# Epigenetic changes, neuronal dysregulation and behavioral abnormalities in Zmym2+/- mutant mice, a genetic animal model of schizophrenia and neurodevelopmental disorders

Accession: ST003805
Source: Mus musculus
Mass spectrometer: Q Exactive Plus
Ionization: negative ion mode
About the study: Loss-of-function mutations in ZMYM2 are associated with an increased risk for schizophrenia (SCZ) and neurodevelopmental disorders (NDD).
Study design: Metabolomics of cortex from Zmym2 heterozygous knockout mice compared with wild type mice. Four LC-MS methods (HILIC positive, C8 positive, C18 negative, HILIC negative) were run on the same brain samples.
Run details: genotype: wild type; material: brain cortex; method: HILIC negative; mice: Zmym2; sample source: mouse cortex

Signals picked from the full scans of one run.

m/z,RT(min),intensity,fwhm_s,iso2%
273.000,3.76,3.1e5,10,-
72.993,3.76,2.5e5,6,-
376.968,3.76,1.5e5,2,-
319.028,3.76,1.3e5,3,-
130.087,3.76,3.1e5,23,-
564.999,3.76,2.0e5,2,-
181.029,3.77,6.6e5,4,-
86.025,3.77,3.1e5,6,-
292.892,3.77,2.2e5,2,-
246.941,3.77,1.8e5,3,-
286.912,3.77,4.7e5,2,-
145.070,3.77,3.9e5,4,-
145.071,3.77,2.1e5,3,-
485.132,3.77,2.0e5,4,-
129.019,3.77,1.7e5,2,-
205.018,3.77,1.6e5,2,-
233.925,3.78,4.9e5,2,-
234.922,3.78,3.6e5,2,-
288.909,3.78,2.4e5,2,-
268.902,3.78,2.3e5,2,-
310.903,3.78,2.0e5,2,-
201.088,3.78,1.9e5,3,-
252.066,3.78,1.6e5,4,-
174.955,3.78,1.3e5,2,-
172.958,3.78,1.3e6,10,-
332.147,3.78,1.3e5,4,-
181.966,3.79,1.1e6,5,-
92.928,3.79,8.3e5,1,-
124.999,3.79,6.2e5,2,-
94.925,3.79,5.5e5,2,-
208.985,3.79,4.0e5,3,-
217.120,3.79,2.7e5,3,-
389.169,3.79,1.5e5,5,-
199.038,3.79,1.3e5,3,-
189.004,3.79,3.1e5,3,-
187.109,3.79,2.1e5,4,-
244.131,3.79,2.0e5,4,-
257.820,3.79,1.4e5,1,-
129.019,3.79,2.2e5,2,-
89.027,3.80,1.2e6,2,-
